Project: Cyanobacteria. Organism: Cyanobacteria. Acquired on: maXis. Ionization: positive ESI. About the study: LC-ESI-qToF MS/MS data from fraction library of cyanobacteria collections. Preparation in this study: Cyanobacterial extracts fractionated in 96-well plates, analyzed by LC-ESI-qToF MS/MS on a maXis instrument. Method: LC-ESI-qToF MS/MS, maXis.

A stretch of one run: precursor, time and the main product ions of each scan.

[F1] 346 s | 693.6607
(140.0686,100)
(226.9973,75)
(288.9241,73)
(488.8634,73)
(560.6824,89)
(589.2779,68)
(610.9920,65)
(616.4091,86)
(655.7414,98)
(671.0901,65)

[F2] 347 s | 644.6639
(217.2007,91)
(226.9703,80)
(252.1875,96)
(276.1743,82)
(303.1287,100)
(327.1823,82)
(338.8371,82)
(422.1894,98)
(610.1169,85)
(627.4743,87)

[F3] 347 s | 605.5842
(134.1026,51)
(143.0821,49)
(162.1395,75)
(201.1291,59)
(208.0789,51)
(259.1129,52)
(368.2929,58)
(539.0758,60)
(602.4761,65)
(603.4085,100)

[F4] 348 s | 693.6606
(221.0470,79)
(233.1172,82)
(357.9048,79)
(509.1966,71)
(548.7881,70)
(587.7856,73)
(597.7405,76)
(608.2303,83)
(691.4731,100)
(691.7657,85)

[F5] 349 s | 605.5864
(158.9641,66)
(261.0951,65)
(335.1942,89)
(388.8505,77)
(517.9379,66)
(530.8366,69)
(562.5756,82)
(564.1104,74)
(602.3103,91)
(603.4060,100)

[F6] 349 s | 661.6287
(173.1455,100)
(195.1435,82)
(288.9215,82)
(339.1983,94)
(394.9281,70)
(422.0649,70)
(525.9428,76)
(536.2368,77)
(617.3354,88)
(659.3968,83)

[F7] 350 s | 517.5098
(189.1258,44)
(376.2267,40)
(378.8943,47)
(383.1471,39)
(400.1487,54)
(408.2451,41)
(410.1730,50)
(435.9444,44)
(443.8315,43)
(515.3607,100)

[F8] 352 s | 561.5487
(158.9627,46)
(259.0997,45)
(327.1959,48)
(426.9646,47)
(434.2271,52)
(451.2109,45)
(492.8825,53)
(501.9484,52)
(541.4277,100)
(558.1915,47)

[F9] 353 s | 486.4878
(124.1105,100)
(131.0918,41)
(149.0969,73)
(150.1045,40)
(161.0970,43)
(233.1481,61)
(248.1990,80)
(423.2141,39)
(468.3474,93)
(469.3551,45)

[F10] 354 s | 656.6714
(111.1114,92)
(123.1182,82)
(242.9300,84)
(326.2103,82)
(387.8942,87)
(441.2830,100)
(443.4591,77)
(482.2459,79)
(639.4661,82)
(645.9124,84)

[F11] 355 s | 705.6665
(171.1226,59)
(265.9691,58)
(283.2274,52)
(293.2121,57)
(337.1967,51)
(354.9098,100)
(371.1611,51)
(373.9185,57)
(613.3079,57)
(658.8195,52)

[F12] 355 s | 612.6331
(123.1203,71)
(241.2147,78)
(248.1300,75)
(309.1884,87)
(324.8349,89)
(339.2606,84)
(412.2105,73)
(413.2640,79)
(595.4379,100)
(596.3967,76)

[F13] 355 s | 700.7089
(149.0182,94)
(164.0650,94)
(177.1135,100)
(195.1296,98)
(292.9192,85)
(354.2392,85)
(487.2129,87)
(631.4451,91)
(638.9318,92)
(644.8096,92)

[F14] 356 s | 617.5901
(142.0815,84)
(288.9148,87)
(399.8304,89)
(405.2315,82)
(490.3978,82)
(520.3316,100)
(527.2350,84)
(587.8321,91)
(614.3038,84)
(615.2250,98)

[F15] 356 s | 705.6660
(200.9310,91)
(231.0008,100)
(243.9418,82)
(271.1536,93)
(378.9757,96)
(410.1489,87)
(433.2318,82)
(437.2250,82)
(666.8826,82)
(702.2326,78)

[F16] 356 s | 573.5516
(158.9649,85)
(315.8574,89)
(346.4039,80)
(361.2843,91)
(371.1037,87)
(378.8363,100)
(438.1866,82)
(493.3146,82)
(509.2310,84)
(554.8625,100)

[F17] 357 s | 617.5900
(177.1163,63)
(302.1721,65)
(366.8653,59)
(375.1934,57)
(441.9810,75)
(503.2548,66)
(536.2627,61)
(597.4374,65)
(614.4644,82)
(615.2371,100)

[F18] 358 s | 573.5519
(149.0232,85)
(176.1009,95)
(178.8976,95)
(219.1160,78)
(352.9001,80)
(461.2869,83)
(508.7599,86)
(562.8591,90)
(570.3897,83)
(571.7305,100)

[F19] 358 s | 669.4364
(123.0983,52)
(315.1967,49)
(523.1935,64)
(523.8735,42)
(535.2055,46)
(554.2166,53)
(568.2309,100)
(569.2355,74)
(595.2188,45)
(626.2614,59)

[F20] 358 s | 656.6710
(133.0950,75)
(135.1064,76)
(177.1322,65)
(327.8472,72)
(369.0981,75)
(453.7371,74)
(459.2757,83)
(553.2705,78)
(577.8173,68)
(639.4661,100)

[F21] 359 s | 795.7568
(226.9532,63)
(247.2409,34)
(371.1614,52)
(441.2535,36)
(488.1667,44)
(556.2230,41)
(572.2540,45)
(682.9534,38)
(707.4838,36)
(793.5280,100)

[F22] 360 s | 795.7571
(177.1269,14)
(226.9514,13)
(292.2285,14)
(448.8213,13)
(455.0052,15)
(554.9988,14)
(661.4630,20)
(707.9919,14)
(722.3263,13)
(793.5285,100)

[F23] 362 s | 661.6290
(159.0250,60)
(358.1594,54)
(518.7303,52)
(567.1100,52)
(583.4451,49)
(591.4504,54)
(655.3152,49)
(656.4903,75)
(657.5034,96)
(658.5004,100)

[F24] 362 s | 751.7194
(135.0253,7)
(142.0908,7)
(158.9597,7)
(175.0988,8)
(349.9120,6)
(533.1629,8)
(625.9021,7)
(744.8292,7)
(748.5154,8)
(749.4997,100)

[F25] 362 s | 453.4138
(177.1134,55)
(188.1009,56)
(210.1122,75)
(279.7089,58)
(359.2711,52)
(391.4165,53)
(408.2649,54)
(442.3123,53)
(450.8123,100)
(451.2082,57)

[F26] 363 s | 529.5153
(212.1591,100)
(214.9242,74)
(217.0793,82)
(298.1695,74)
(350.4183,74)
(376.8094,80)
(423.3450,92)
(444.2210,74)
(487.2213,74)
(487.8188,77)

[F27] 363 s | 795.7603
(317.9044,13)
(372.0929,15)
(438.2403,15)
(438.8486,14)
(547.8215,12)
(592.3604,20)
(654.4292,12)
(659.9686,14)
(695.1372,14)
(793.5330,100)

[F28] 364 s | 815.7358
(177.1081,65)
(313.1930,72)
(316.1366,74)
(430.2341,65)
(458.3636,66)
(540.8120,66)
(732.3167,88)
(743.4451,62)
(751.5065,96)
(813.5263,100)

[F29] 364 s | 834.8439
(125.1330,74)
(134.0883,78)
(158.9673,100)
(177.1187,74)
(220.9426,88)
(415.1401,86)
(514.8990,74)
(566.8730,81)
(763.2578,83)
(768.2461,78)

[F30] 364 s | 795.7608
(221.1350,20)
(226.9512,15)
(291.2360,17)
(406.8513,13)
(561.1041,13)
(675.1652,12)
(739.6475,15)
(791.5984,20)
(792.5806,22)
(793.5263,100)

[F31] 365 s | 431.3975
(124.0781,46)
(155.1003,46)
(210.1115,72)
(226.9515,45)
(326.8930,47)
(329.1830,42)
(368.1848,44)
(406.7269,46)
(420.2723,42)
(429.3173,100)

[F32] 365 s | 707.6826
(620.2704,4)
(705.4783,100)

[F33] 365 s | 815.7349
(141.0611,91)
(161.1044,80)
(299.0603,95)
(315.1872,100)
(635.3978,85)
(659.9333,76)
(749.5064,95)
(798.0572,73)
(812.5610,98)
(813.5203,88)

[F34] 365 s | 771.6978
(131.0848,67)
(221.1350,100)
(265.1669,63)
(371.1573,85)
(373.2109,63)
(465.3724,73)
(550.8952,67)
(623.4410,77)
(705.4653,81)
(707.4924,71)

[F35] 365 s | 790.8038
(127.1443,44)
(134.0953,53)
(158.9624,46)
(267.1744,46)
(291.2292,52)
(496.8341,45)
(586.8049,44)
(623.2422,45)
(773.5643,100)
(788.5655,73)

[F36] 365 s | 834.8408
(133.9778,81)
(135.1064,100)
(204.0880,77)
(232.0877,86)
(301.1767,78)
(627.7258,75)
(737.5278,80)
(793.3163,100)
(793.8864,78)
(817.5950,69)

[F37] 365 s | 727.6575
(221.1337,54)
(221.1794,61)
(397.2406,82)
(403.3352,56)
(427.2928,51)
(547.3297,72)
(594.9885,64)
(661.4456,100)
(724.4957,69)
(725.4772,68)

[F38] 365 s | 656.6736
(163.1198,47)
(320.9094,54)
(387.2552,48)
(437.2332,50)
(453.2622,47)
(497.7925,44)
(559.1969,49)
(560.4114,45)
(639.4621,100)
(653.4783,59)

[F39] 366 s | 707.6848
(654.3829,4)
(704.5454,4)
(705.4742,100)

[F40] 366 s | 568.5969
(110.0252,22)
(111.1141,31)
(206.9572,21)
(401.3232,19)
(421.0634,21)
(481.0394,21)
(551.4164,100)
(552.4122,19)
(553.4314,25)
(565.8499,23)

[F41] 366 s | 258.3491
(99.1130,24)
(105.0162,33)
(138.0967,23)
(199.8941,27)
(204.8844,31)
(228.9426,24)
(235.9346,22)
(240.2758,29)
(256.2971,100)

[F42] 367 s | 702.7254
(192.1005,23)
(226.9526,50)
(233.0726,23)
(291.2288,24)
(418.9186,22)
(580.7084,27)
(685.5061,27)
(686.5176,24)
(700.5135,100)
(700.6086,21)

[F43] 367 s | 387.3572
(107.0692,84)
(133.0850,99)
(144.0780,82)
(155.1050,90)
(168.1111,96)
(189.0434,76)
(233.1373,76)
(244.0377,79)
(375.2079,79)
(385.2905,100)

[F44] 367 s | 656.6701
(158.9621,56)
(221.1376,67)
(236.1486,56)
(303.1927,67)
(402.3203,55)
(523.2261,99)
(639.4691,58)
(641.4937,100)
(642.5200,60)
(653.2919,61)

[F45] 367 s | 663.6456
(661.4483,100)

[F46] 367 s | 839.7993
(215.0840,18)
(264.9276,18)
(275.1579,17)
(388.0255,18)
(485.2236,18)
(504.9635,19)
(617.9462,17)
(771.5013,23)
(772.4864,25)
(837.5517,100)

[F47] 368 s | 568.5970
(133.0862,92)
(181.2329,36)
(354.2117,40)
(362.2366,40)
(371.2243,60)
(381.0070,36)
(551.4163,85)
(552.4147,100)
(553.4252,54)
(554.4245,38)

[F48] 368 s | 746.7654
(121.0715,43)
(133.0827,100)
(170.0874,42)
(247.1991,42)
(359.3152,44)
(527.1782,42)
(608.8790,45)
(729.5339,58)
(730.5306,41)
(744.5408,54)

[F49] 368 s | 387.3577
(155.1022,63)
(177.1119,100)
(199.1235,60)
(251.1123,56)
(296.1827,66)
(296.6863,53)
(363.2370,60)
(367.2144,57)
(385.2888,65)
(387.3595,60)

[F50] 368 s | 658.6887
(133.0844,24)
(343.8669,22)
(347.1659,23)
(362.9085,32)
(441.2724,23)
(460.2812,27)
(639.4595,26)
(641.4825,48)
(655.3846,25)
(656.4915,100)

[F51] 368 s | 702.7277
(177.1109,53)
(271.2738,22)
(430.9120,23)
(503.3087,23)
(534.7844,23)
(684.4955,20)
(685.5101,54)
(699.4645,27)
(700.4158,25)
(700.5197,100)

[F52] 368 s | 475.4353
(210.1145,21)
(258.1895,25)
(347.1548,30)
(373.7233,25)
(414.1058,23)
(440.7083,25)
(464.2511,21)
(465.3129,25)
(473.3421,100)
(473.5676,23)

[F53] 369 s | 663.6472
(105.0750,4)
(362.9109,5)
(661.4478,100)

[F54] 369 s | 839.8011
(127.0360,18)
(226.9487,20)
(375.1838,14)
(707.4908,17)
(721.4460,16)
(759.4285,17)
(760.8274,16)
(772.4957,17)
(835.6219,21)
(837.5494,100)

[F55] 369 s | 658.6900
(133.0856,30)
(218.2116,20)
(238.0412,20)
(333.1956,23)
(353.2161,27)
(399.1964,20)
(459.2765,34)
(521.8009,21)
(641.4874,32)
(656.4902,100)

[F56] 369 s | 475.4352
(155.1095,12)
(200.9527,13)
(225.1106,12)
(227.2352,12)
(345.2369,11)
(451.2419,15)
(464.3246,12)
(465.3249,12)
(472.8259,12)
(473.3411,100)

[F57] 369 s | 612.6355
(133.0943,38)
(177.1101,41)
(266.1725,32)
(269.2522,29)
(377.8593,30)
(415.2518,84)
(595.4375,100)
(596.4363,59)
(597.4505,56)
(610.3032,32)

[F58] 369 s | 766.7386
(133.0866,88)
(177.1146,90)
(178.9659,55)
(194.0962,60)
(249.2146,100)
(278.0996,60)
(288.9207,54)
(291.2350,58)
(505.0437,61)
(688.7965,55)

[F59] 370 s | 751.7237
(133.0876,5)
(683.4362,4)
(747.5651,7)
(748.5669,11)
(749.4999,100)
(749.5922,4)

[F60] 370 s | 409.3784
(265.1609,71)
(318.1910,72)
(324.8985,80)
(371.1686,75)
(375.2382,78)
(377.2219,75)
(382.0173,80)
(392.3136,76)
(399.2724,80)
(407.1840,100)

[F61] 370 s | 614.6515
(133.0853,26)
(177.1121,13)
(198.7757,13)
(415.2521,14)
(595.4367,19)
(596.4380,12)
(596.5164,13)
(597.4623,36)
(598.4601,21)
(612.4707,100)

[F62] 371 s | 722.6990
(118.9696,59)
(165.0907,56)
(211.1310,77)
(291.2336,70)
(438.1935,55)
(531.5641,68)
(543.6462,58)
(673.2774,65)
(705.4793,100)
(719.1987,82)

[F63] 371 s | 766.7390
(226.9535,100)
(232.9304,87)
(291.2302,67)
(421.1117,74)
(560.9232,69)
(594.7585,76)
(631.8882,68)
(660.7698,78)
(708.9160,75)
(764.5220,65)

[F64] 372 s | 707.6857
(703.5350,5)
(704.5392,6)
(705.4763,100)

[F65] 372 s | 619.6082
(617.4232,100)

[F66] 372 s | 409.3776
(133.0891,60)
(158.0927,64)
(239.1574,52)
(286.3057,52)
(307.1688,100)
(307.6787,53)
(318.2126,63)
(327.2161,61)
(406.7620,81)
(407.2640,56)

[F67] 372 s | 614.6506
(133.0829,32)
(177.1068,18)
(221.1435,22)
(335.2514,21)
(493.7776,17)
(595.4410,40)
(596.4522,24)
(597.4571,77)
(612.2574,22)
(612.4664,100)

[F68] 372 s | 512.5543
(111.1166,22)
(133.0922,20)
(173.0797,21)
(177.1120,45)
(257.2519,27)
(274.1789,18)
(327.2032,30)
(464.6677,22)
(495.3923,100)
(508.8392,19)

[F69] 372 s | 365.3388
(89.0576,76)
(158.9670,64)
(183.0592,62)
(267.1835,70)
(268.2984,67)
(286.3057,74)
(297.0638,100)
(362.7457,79)
(363.1573,70)
(363.1888,80)

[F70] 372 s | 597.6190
(133.0851,8)
(177.1114,21)
(221.1397,8)
(243.1183,8)
(265.1645,7)
(315.2920,13)
(353.2168,7)
(415.2494,19)
(595.3802,100)
(595.4413,8)

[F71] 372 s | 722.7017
(121.0635,45)
(181.0806,42)
(187.1114,40)
(199.1183,50)
(247.2048,100)
(446.8747,42)
(591.3770,40)
(610.8207,41)
(679.4268,54)
(705.4883,72)

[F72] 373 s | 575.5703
(573.3985,100)

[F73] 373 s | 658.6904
(133.0822,35)
(177.1109,22)
(219.1273,19)
(221.1362,20)
(309.1855,26)
(639.4709,17)
(640.4654,21)
(641.4814,100)
(642.4890,45)
(656.4940,61)

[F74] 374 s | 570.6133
(133.0869,38)
(177.1092,24)
(301.1417,24)
(353.2201,21)
(371.2258,47)
(551.4185,29)
(552.4214,44)
(553.4271,91)
(554.4326,40)
(568.4399,100)

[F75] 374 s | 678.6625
(112.0948,53)
(121.0612,75)
(133.0885,83)
(191.1118,63)
(199.0904,92)
(219.1302,61)
(226.0526,54)
(247.2088,85)
(600.8307,64)
(661.4492,100)

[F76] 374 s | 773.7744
(133.0855,24)
(177.1117,12)
(183.2101,10)
(223.1542,13)
(415.2679,10)
(509.4367,9)
(705.4781,14)
(707.4929,64)
(708.4851,18)
(771.4872,100)

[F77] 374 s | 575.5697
(301.1415,5)
(573.3959,100)

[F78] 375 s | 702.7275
(133.0854,32)
(134.0880,29)
(177.1093,53)
(683.4909,40)
(685.5101,62)
(686.5142,38)
(687.5060,19)
(699.4026,20)
(700.4149,21)
(700.5159,100)

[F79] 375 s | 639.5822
(177.1111,100)
(221.1379,55)
(227.2372,36)
(265.1642,36)
(315.2892,47)
(459.2848,55)
(460.2802,42)
(491.3973,31)
(553.2943,37)
(635.4147,37)

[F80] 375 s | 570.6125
(111.1172,25)
(133.0858,52)
(177.1088,36)
(309.1866,26)
(371.2280,39)
(551.4133,29)
(552.4106,41)
(553.4297,100)
(554.4257,35)
(568.4426,79)

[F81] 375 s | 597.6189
(171.0647,5)
(177.1112,11)
(221.1395,4)
(309.1937,6)
(315.2865,5)
(328.2030,5)
(371.2258,5)
(415.2521,8)
(416.2505,5)
(595.3803,100)

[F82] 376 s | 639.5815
(133.0844,78)
(177.1107,64)
(199.0968,35)
(221.1381,74)
(227.2326,34)
(309.1924,40)
(459.2803,100)
(553.2936,37)
(597.4614,33)
(636.4068,42)

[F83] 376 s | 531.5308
(347.1652,4)
(529.3708,100)

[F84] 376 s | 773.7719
(133.0843,17)
(177.1104,26)
(226.9611,19)
(309.1906,35)
(591.3589,18)
(592.3748,16)
(707.4874,100)
(708.4898,16)
(709.5006,24)
(771.4824,77)

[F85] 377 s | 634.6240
(133.0882,53)
(165.0846,32)
(199.0986,31)
(218.0827,28)
(247.2021,100)
(248.2297,32)
(291.2387,50)
(508.7089,36)
(617.4208,57)
(620.4423,28)

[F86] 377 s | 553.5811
(133.0872,14)
(177.1087,22)
(221.1390,14)
(371.2245,26)
(372.2325,16)
(508.2408,12)
(539.4123,19)
(551.2589,72)
(551.3546,100)
(551.4089,17)

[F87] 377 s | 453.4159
(188.1041,68)
(210.1165,59)
(301.2154,67)
(351.7038,79)
(387.2562,54)
(442.3003,100)
(442.8078,88)
(443.3035,59)
(450.2868,55)
(451.3171,84)

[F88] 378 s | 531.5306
(529.3694,100)

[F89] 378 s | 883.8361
(120.9879,39)
(132.9892,47)
(590.0234,42)
(682.7441,37)
(751.5181,62)
(752.5261,100)
(801.8886,35)
(879.6508,57)
(880.6453,95)
(881.6439,59)

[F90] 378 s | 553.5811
(133.0856,27)
(177.1111,19)
(199.0923,6)
(221.1372,16)
(265.1634,9)
(315.2866,9)
(371.2288,30)
(465.2466,8)
(551.2653,25)
(551.3555,100)

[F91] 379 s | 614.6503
(133.0842,38)
(177.1120,14)
(265.1655,11)
(271.2647,10)
(415.2522,18)
(595.4399,15)
(596.4456,21)
(597.4556,100)
(598.4617,44)
(612.4678,81)

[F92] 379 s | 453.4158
(133.0885,57)
(177.1122,26)
(188.1007,37)
(210.1157,42)
(329.2061,27)
(345.2488,25)
(351.2014,100)
(351.7265,28)
(442.3018,67)
(450.7807,39)

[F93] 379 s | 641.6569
(133.0866,11)
(177.1123,10)
(221.1363,10)
(265.1617,5)
(271.2628,5)
(315.2890,8)
(459.2773,13)
(575.4086,4)
(639.4072,100)

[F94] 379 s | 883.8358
(301.1244,68)
(457.9628,82)
(523.2303,87)
(523.8313,81)
(553.4377,74)
(567.5075,72)
(759.3811,78)
(837.3973,66)
(866.1230,99)
(879.6358,100)

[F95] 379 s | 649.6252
(135.1177,100)
(226.9524,90)
(266.1634,97)
(268.0560,83)
(272.1500,90)
(291.2318,86)
(375.1423,83)
(589.8250,86)
(646.4933,95)
(647.3945,84)

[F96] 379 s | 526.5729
(177.1117,15)
(223.1541,11)
(271.2652,16)
(309.1858,15)
(315.2881,11)
(327.1977,23)
(507.3863,28)
(509.4053,100)
(510.4012,45)
(524.4146,29)

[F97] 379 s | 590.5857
(133.0848,48)
(247.2043,39)
(291.2369,32)
(310.2103,23)
(311.2541,32)
(359.2104,23)
(448.2598,29)
(509.2700,46)
(573.3981,100)
(574.4047,45)

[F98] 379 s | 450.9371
(133.0840,38)
(177.1078,52)
(210.1178,35)
(351.1999,31)
(362.2184,53)
(367.2647,33)
(389.9020,30)
(442.3016,100)
(442.8023,31)
(443.3041,43)

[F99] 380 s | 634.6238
(107.0115,41)
(177.1141,67)
(247.1979,71)
(288.9311,42)
(294.9792,51)
(459.2795,59)
(479.4782,41)
(527.7138,41)
(617.4219,100)
(618.4273,81)

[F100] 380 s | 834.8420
(133.0841,100)
(148.0818,54)
(177.1101,73)
(179.1195,55)
(448.1248,41)
(643.4196,46)
(752.1332,44)
(784.6558,42)
(817.5807,59)
(818.5818,63)

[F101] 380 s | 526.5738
(133.0841,15)
(177.1121,16)
(221.1363,19)
(327.2003,30)
(403.2365,14)
(507.3880,25)
(509.4059,100)
(510.4095,57)
(511.4114,11)
(524.4115,13)

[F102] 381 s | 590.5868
(165.0925,42)
(247.2009,40)
(253.1442,33)
(291.2299,39)
(301.1311,40)
(415.2569,36)
(548.3646,36)
(573.4044,100)
(574.4025,38)
(575.4038,36)

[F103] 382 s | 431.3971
(133.0866,51)
(177.1131,72)
(188.1056,66)
(199.1230,79)
(210.1160,64)
(329.1869,100)
(420.2936,69)
(428.2681,67)
(428.7701,99)
(429.7715,53)

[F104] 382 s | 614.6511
(133.0853,28)
(177.1122,21)
(221.1382,18)
(415.2524,20)
(595.4436,21)
(596.4465,14)
(597.4565,100)
(598.4615,31)
(599.4587,14)
(612.4643,60)

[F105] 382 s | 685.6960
(133.0857,51)
(177.1130,51)
(221.1381,26)
(271.2620,48)
(315.2878,30)
(503.3024,54)
(553.4377,20)
(619.4387,68)
(620.4375,23)
(683.4346,100)

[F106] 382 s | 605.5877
(241.9969,90)
(287.1518,74)
(362.9840,100)
(378.1546,95)
(409.2624,74)
(459.2202,80)
(518.2227,85)
(569.3343,75)
(570.3175,87)
(603.3209,92)

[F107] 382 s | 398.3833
(133.0845,82)
(166.0872,67)
(177.1104,44)
(188.1037,59)
(232.1300,73)
(296.1835,53)
(307.1732,70)
(331.1763,35)
(365.2359,100)
(365.7442,45)

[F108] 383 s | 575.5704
(573.3975,100)

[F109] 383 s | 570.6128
(133.0852,15)
(177.1115,13)
(265.1623,11)
(271.2638,6)
(371.2288,22)
(551.4157,13)
(552.4153,10)
(553.4298,100)
(554.4346,24)
(568.4399,42)

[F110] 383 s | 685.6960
(133.0859,59)
(177.1109,38)
(178.1158,18)
(221.1381,18)
(271.2653,21)
(315.2880,26)
(353.2178,29)
(503.3001,20)
(619.4388,46)
(683.4288,100)

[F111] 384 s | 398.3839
(133.0841,74)
(156.1029,41)
(166.0924,61)
(177.1098,54)
(188.1069,63)
(210.1148,74)
(285.1577,52)
(296.1825,46)
(307.1685,100)
(333.1844,45)

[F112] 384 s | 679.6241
(147.0790,55)
(181.2014,59)
(220.9367,62)
(377.3233,52)
(384.7409,53)
(406.1610,55)
(471.3359,55)
(559.8366,54)
(609.0870,55)
(677.4367,100)

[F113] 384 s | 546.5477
(133.0893,33)
(171.0676,40)
(177.1107,34)
(211.1518,34)
(269.2466,30)
(335.2483,31)
(404.2378,46)
(425.2426,28)
(529.3762,100)
(530.3770,50)

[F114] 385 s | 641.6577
(133.0869,57)
(161.1160,18)
(177.1117,83)
(221.1371,30)
(265.1640,31)
(315.2888,32)
(459.2801,64)
(575.4114,34)
(576.4160,20)
(639.4083,100)

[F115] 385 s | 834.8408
(113.1316,67)
(131.0712,66)
(133.0853,84)
(220.9397,80)
(226.9524,100)
(309.1891,70)
(498.2854,72)
(573.7681,70)
(817.6115,84)
(819.5878,75)

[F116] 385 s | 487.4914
(166.0894,16)
(188.1011,20)
(210.1095,16)
(301.2146,17)
(395.2301,16)
(439.2534,18)
(453.2905,23)
(453.7908,26)
(485.3452,100)
(485.7822,24)

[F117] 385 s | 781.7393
(158.9683,65)
(226.9513,65)
(293.2121,68)
(294.9352,65)
(314.8610,87)
(417.7593,68)
(448.8547,66)
(699.7933,79)
(707.4857,100)
(710.5295,79)

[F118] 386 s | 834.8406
(113.1296,49)
(133.0860,100)
(177.1141,86)
(324.9391,47)
(439.3078,51)
(614.8071,56)
(707.4889,58)
(751.5176,56)
(782.5414,50)
(817.5800,78)
